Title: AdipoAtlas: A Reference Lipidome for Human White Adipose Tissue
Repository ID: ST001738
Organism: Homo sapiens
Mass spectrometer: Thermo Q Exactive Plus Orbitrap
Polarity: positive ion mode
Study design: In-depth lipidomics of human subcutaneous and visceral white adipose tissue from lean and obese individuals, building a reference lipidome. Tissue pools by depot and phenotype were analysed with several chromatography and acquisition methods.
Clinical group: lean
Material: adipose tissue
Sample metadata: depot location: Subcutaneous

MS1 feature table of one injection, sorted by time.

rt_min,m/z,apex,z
43.26,105.954,2.7e6,-
43.27,141.001,8.8e6,-
43.29,145.017,2.7e6,-
43.31,226.952,3.9e6,-
43.31,214.084,2.6e6,-
43.32,103.956,5.7e6,-
43.32,159.030,2.1e6,-
43.36,149.023,3.5e6,-
43.36,105.954,2.7e6,-
43.36,158.027,2.8e7,-
43.38,103.132,7.9e6,-
43.38,214.085,2.5e6,-
43.38,159.011,2.3e6,-
43.40,144.982,2.3e7,-
43.41,226.952,4.0e6,-
43.43,164.013,2.6e6,-
43.43,145.017,2.5e6,-
43.45,103.956,6.0e6,-
43.45,226.952,3.8e6,-
43.45,214.095,2.0e6,-
43.46,144.982,2.2e7,-
43.49,214.084,2.6e6,-
43.50,141.000,8.5e6,-
43.50,100.076,4.6e6,-
43.52,158.027,3.0e7,-
43.52,105.954,3.0e6,-
43.54,164.013,3.1e6,-
43.55,144.982,2.2e7,-
43.55,226.952,4.1e6,-
43.56,146.980,1.1e7,-
43.56,103.956,6.4e6,-
43.56,105.954,2.9e6,-
43.57,149.023,3.9e6,-
43.57,214.095,2.4e6,-
43.58,141.001,8.9e6,-
43.59,158.027,2.9e7,-
43.61,226.952,3.9e6,-
43.61,214.095,2.2e6,1
43.63,125.987,1.9e6,-
43.64,141.001,8.6e6,-
43.65,105.954,2.7e6,-
43.65,214.085,2.5e6,-
43.66,159.031,2.1e6,-
43.68,144.982,2.4e7,-
43.70,100.076,4.3e6,-
43.72,158.027,2.8e7,-
43.73,226.952,4.0e6,-
43.74,149.023,3.4e6,-
43.75,158.027,2.9e7,-
43.75,141.001,8.6e6,-
43.76,105.954,2.8e6,-
43.78,100.076,4.3e6,-
43.79,146.980,1.1e7,-
43.79,145.017,2.4e6,-
43.80,103.956,6.1e6,-
43.81,214.085,2.6e6,-
43.82,226.952,4.0e6,-
43.83,141.001,8.9e6,-
43.85,105.954,2.5e6,-
43.87,158.027,2.9e7,1
43.87,146.980,1.1e7,-
43.87,105.954,2.8e6,-
43.88,144.982,2.3e7,-
43.88,214.084,2.6e6,-
43.88,118.087,2.1e6,-
43.89,226.952,3.8e6,-
43.90,159.011,2.0e6,-
43.90,125.987,2.0e6,-
43.91,103.956,5.6e6,-
43.91,149.024,3.1e6,-
43.92,105.954,2.6e6,-
43.94,103.956,6.0e6,-
43.96,144.982,2.3e7,-
43.99,158.027,2.9e7,-
44.00,226.952,4.0e6,-
44.00,214.095,2.3e6,-
44.03,141.001,9.2e6,-
44.03,105.954,2.9e6,-
44.04,146.980,1.0e7,-
44.04,149.023,3.5e6,-
44.05,103.956,6.2e6,-
44.06,144.982,2.3e7,-
44.06,177.055,2.2e6,-
44.09,146.980,1.1e7,-
44.12,145.017,2.5e6,-
44.13,141.001,8.6e6,-
44.14,149.023,3.4e6,-
44.14,159.031,2.0e6,-
44.15,105.954,2.8e6,-
44.17,158.027,3.0e7,-
44.17,103.956,6.2e6,-
44.18,141.001,8.8e6,-
44.18,125.987,2.0e6,-
44.19,102.128,1.1e8,-
44.23,159.011,2.0e6,-
44.26,159.011,2.0e6,-
44.27,146.980,1.1e7,-
44.27,103.956,6.2e6,-
44.28,100.076,4.4e6,-
44.31,214.085,2.7e6,-
44.32,103.956,5.9e6,-
44.32,215.089,2.8e6,-
44.33,145.017,2.1e6,-
44.35,159.011,2.3e6,-
44.37,105.954,2.8e6,-
44.37,214.084,2.4e6,-
44.39,141.001,8.8e6,-
44.40,103.956,6.5e6,-
44.40,215.089,2.3e6,-
44.41,144.982,2.4e7,-
44.42,214.085,2.1e6,-
44.43,164.013,3.0e6,-
44.44,159.011,2.1e6,-
44.44,145.017,2.5e6,-
44.45,214.095,2.2e6,-
44.45,125.987,1.9e6,-
44.50,144.982,2.3e7,-
44.50,214.085,2.5e6,-
44.50,125.987,2.0e6,-
44.51,146.980,1.1e7,1
44.51,141.001,8.6e6,-
44.51,105.954,2.9e6,-
44.52,215.089,2.7e6,-
44.53,158.027,2.9e7,1
44.54,149.023,3.7e6,-
44.55,145.017,2.4e6,-
44.56,103.956,6.0e6,-
44.57,158.027,2.8e7,-
44.58,214.084,2.5e6,-
44.59,226.952,4.3e6,-
44.60,105.954,3.1e6,-
44.61,146.980,1.1e7,-
44.62,141.001,9.0e6,-
44.62,214.085,2.6e6,-
44.63,214.095,2.2e6,1
44.63,145.017,2.2e6,-
44.63,159.011,2.0e6,-
44.63,125.987,1.9e6,-
44.65,226.952,3.8e6,-
44.66,158.027,3.0e7,1
44.68,144.982,2.5e7,-
44.68,146.980,1.2e7,-
44.68,103.956,6.5e6,-
44.70,214.085,2.4e6,-
44.71,145.017,2.4e6,-
44.72,100.076,4.5e6,-
44.74,125.987,1.9e6,-
44.78,158.027,2.9e7,-
44.79,164.013,2.8e6,-
44.80,159.011,2.0e6,-
44.82,158.027,3.0e7,-
44.83,214.084,2.6e6,-
44.83,144.982,2.4e7,-
44.83,103.956,6.1e6,-
44.88,146.980,1.1e7,-
44.89,164.013,2.9e6,-
44.89,159.011,2.5e6,-
44.89,145.017,2.4e6,-
44.89,214.095,2.2e6,-
44.91,141.001,8.7e6,-
44.93,164.013,2.7e6,-
44.94,144.982,2.4e7,-
44.94,149.023,3.4e6,-
44.95,105.954,3.0e6,-
44.95,103.956,6.6e6,-
44.96,214.084,2.7e6,-
45.00,158.027,2.9e7,-
45.02,164.013,3.2e6,-
45.02,159.011,2.4e6,-
45.02,145.017,2.4e6,-
45.02,214.095,2.2e6,1
45.05,141.000,8.8e6,-
45.05,103.956,6.4e6,-
45.05,125.986,1.9e6,-
45.09,158.027,3.0e7,-
45.10,103.956,6.2e6,-
45.11,214.095,2.8e6,1
45.12,216.086,1.7e7,-
45.13,214.085,2.4e6,-
45.14,105.954,2.9e6,-
45.15,144.982,2.4e7,-
45.15,159.011,2.0e6,-
45.16,149.023,3.6e6,-
45.18,159.030,2.2e6,-
45.21,164.013,3.2e6,-
45.21,159.011,2.2e6,-
45.21,145.017,2.5e6,-
45.21,125.987,2.2e6,1
45.24,141.000,8.8e6,-
45.24,159.030,2.0e6,-
45.25,145.017,2.3e6,-
45.26,177.055,2.3e6,-
45.27,125.986,1.9e6,-
45.27,159.011,1.9e6,-
45.30,158.027,2.8e7,-
45.34,214.095,2.2e6,-
45.34,103.956,6.8e6,-
45.34,105.954,2.9e6,-
45.35,158.027,2.9e7,-
45.35,146.980,1.1e7,-
45.36,144.982,2.5e7,-
45.36,164.013,2.6e6,-
45.37,159.011,1.9e6,-
45.39,105.954,3.0e6,-
45.40,144.982,2.3e7,-
45.41,226.952,4.4e6,-
45.42,100.076,4.4e6,-
45.44,103.956,6.0e6,-
45.46,144.982,2.5e7,-
45.46,141.000,8.8e6,-
45.50,214.084,2.8e6,-
45.52,149.023,3.6e6,-
45.55,158.027,2.9e7,-
45.55,226.952,4.2e6,-
45.57,145.017,2.2e6,-
45.58,226.952,4.1e6,-
45.58,159.011,2.2e6,-
45.59,103.956,6.3e6,-
45.59,214.084,2.6e6,-
45.60,141.000,8.7e6,-
45.62,164.013,2.9e6,-
45.62,159.011,2.5e6,-
45.65,158.027,2.8e7,-
45.65,105.954,2.9e6,-
45.66,103.956,6.3e6,-
45.66,125.986,1.9e6,-
45.67,141.001,9.0e6,-
45.70,105.954,3.0e6,-
45.70,214.085,2.3e6,-
45.72,158.027,2.8e7,-
45.72,141.000,8.5e6,-
45.74,214.095,2.8e6,-
45.74,159.011,2.0e6,-
45.76,164.013,2.9e6,-
45.77,103.956,5.8e6,-
45.80,103.956,6.4e6,-
45.80,125.986,2.3e6,-
45.81,149.023,3.4e6,-
45.81,145.017,2.5e6,-
45.83,158.027,2.8e7,-
45.83,214.084,2.7e6,-
45.85,141.000,8.7e6,-
45.89,158.027,2.9e7,-
45.89,146.980,1.2e7,-
45.91,214.085,2.7e6,-
45.91,125.986,2.0e6,-
45.92,103.956,6.6e6,-
45.92,149.023,3.5e6,-
45.92,105.954,2.9e6,-
45.93,144.982,2.5e7,-
45.95,226.952,4.1e6,-
45.96,145.017,2.7e6,-
45.97,214.095,2.4e6,-
46.00,103.956,6.4e6,-
46.01,146.980,1.2e7,-
46.03,214.085,2.4e6,-
46.04,164.013,2.9e6,-
46.04,159.011,2.5e6,-
46.06,226.952,4.1e6,-
46.06,125.986,1.9e6,-
46.07,164.013,3.0e6,-
46.09,144.982,2.4e7,-
46.09,141.000,8.7e6,-
46.10,100.076,4.6e6,-
46.11,105.954,2.9e6,-
46.11,214.084,2.6e6,-
46.12,144.982,2.5e7,-
46.12,226.952,3.9e6,-
46.13,159.011,2.4e6,-
46.16,177.055,2.2e6,-
46.19,158.027,2.9e7,-
46.19,214.084,2.4e6,-
46.20,149.023,3.5e6,-
46.20,125.987,2.1e6,-
46.22,141.001,8.8e6,-
46.23,199.189,1.9e6,1
46.24,158.027,2.7e7,-
46.24,105.954,2.9e6,-
46.24,214.085,2.5e6,-
46.25,103.956,6.5e6,-
46.27,226.952,4.2e6,-
46.29,158.027,2.8e7,-
46.30,144.982,2.4e7,-
46.30,149.023,3.4e6,-
46.33,105.954,3.0e6,-
46.34,158.027,2.8e7,-
46.34,144.982,2.6e7,-
46.40,158.027,2.8e7,-
46.40,149.023,3.5e6,-
46.41,214.095,2.4e6,-
46.42,164.013,3.3e6,-
46.42,125.987,1.9e6,-
46.43,103.956,6.5e6,-
46.43,105.954,3.0e6,-
46.44,158.027,3.0e7,-
46.44,141.001,9.3e6,-
46.45,214.095,2.0e6,-
46.47,214.085,2.3e6,-
46.47,214.085,2.0e6,-
46.49,159.011,2.1e6,-
46.52,102.128,1.1e8,-
46.52,105.954,3.0e6,-
46.53,158.027,2.7e7,-
46.55,144.982,2.5e7,-
46.55,146.980,1.2e7,1
46.55,105.954,2.9e6,-
46.56,214.085,2.4e6,-
46.56,159.030,1.9e6,-
46.58,214.095,2.6e6,-
46.59,159.011,2.2e6,-
46.60,164.013,3.1e6,-
46.64,103.956,6.8e6,-
46.65,214.095,2.3e6,-
46.66,149.023,3.6e6,-
46.71,214.084,2.8e6,-
46.74,144.982,2.5e7,-
46.74,146.980,1.1e7,-
46.74,226.952,4.2e6,-
46.74,103.956,6.7e6,-
46.75,158.027,3.2e7,-
46.75,144.982,2.6e7,-
46.75,214.084,2.6e6,-
46.76,146.980,1.2e7,-
46.76,141.001,9.0e6,-
46.77,149.023,3.5e6,-
46.77,105.954,3.1e6,-
46.79,164.013,3.0e6,-
46.79,125.986,2.0e6,1
46.80,159.011,2.3e6,-
46.81,164.013,2.7e6,-
46.86,145.017,2.4e6,-
46.87,164.013,3.1e6,-
46.87,158.027,2.9e7,-
46.87,100.076,4.5e6,-
46.87,105.954,3.1e6,-
46.88,103.956,6.4e6,-
46.90,149.023,3.4e6,-
46.91,158.027,2.9e7,1
46.91,141.000,9.1e6,-
46.92,214.084,2.5e6,-
46.94,141.000,8.5e6,-
46.94,226.952,4.1e6,-
46.96,164.013,3.2e6,-
46.97,145.017,2.6e6,-
47.00,144.982,2.5e7,-
47.00,103.956,6.8e6,-
47.00,100.076,4.2e6,-
47.01,226.952,3.8e6,-
47.03,149.023,3.5e6,-
47.03,164.013,3.0e6,-
47.06,158.027,3.0e7,-
47.06,146.981,1.1e7,-
47.06,214.084,2.4e6,-
47.07,103.956,6.9e6,-
47.08,226.952,3.7e6,-
47.11,158.027,2.8e7,1
47.11,144.982,2.6e7,1
47.12,226.952,4.1e6,-
47.13,214.095,2.5e6,-
47.13,141.000,9.2e6,-
47.14,214.084,2.8e6,-
47.15,145.017,2.5e6,-
47.16,100.076,4.4e6,-
47.16,226.952,4.0e6,-
47.16,159.011,2.3e6,-
47.17,103.956,6.8e6,-
47.17,214.085,2.6e6,-
47.18,158.027,3.0e7,1
47.18,146.980,1.2e7,-
47.18,105.954,3.3e6,-
47.19,144.982,2.6e7,-
47.19,103.956,6.6e6,-
47.19,125.986,2.1e6,-
47.21,141.000,8.7e6,-
47.22,226.952,4.1e6,-
47.22,177.055,2.3e6,-
47.23,145.017,2.4e6,-
47.24,164.013,3.2e6,-
47.24,159.011,2.3e6,-
47.26,158.027,2.9e7,-
47.27,214.084,2.5e6,-
47.28,141.000,8.7e6,-
47.29,105.954,3.1e6,-
47.29,159.030,2.1e6,-
47.32,226.952,4.0e6,-
47.34,164.013,3.1e6,-
47.34,145.017,2.5e6,1
47.34,159.011,2.3e6,-
47.36,103.956,6.4e6,-
47.38,125.986,2.2e6,-
47.38,164.013,3.1e6,-
47.40,144.982,2.6e7,-
47.40,103.956,6.6e6,-
47.40,214.085,2.5e6,-
47.43,226.952,3.9e6,-
47.48,159.011,2.1e6,-
47.49,144.982,2.5e7,-
47.49,149.023,3.4e6,-
47.49,105.954,3.0e6,-
47.50,158.027,3.0e7,-
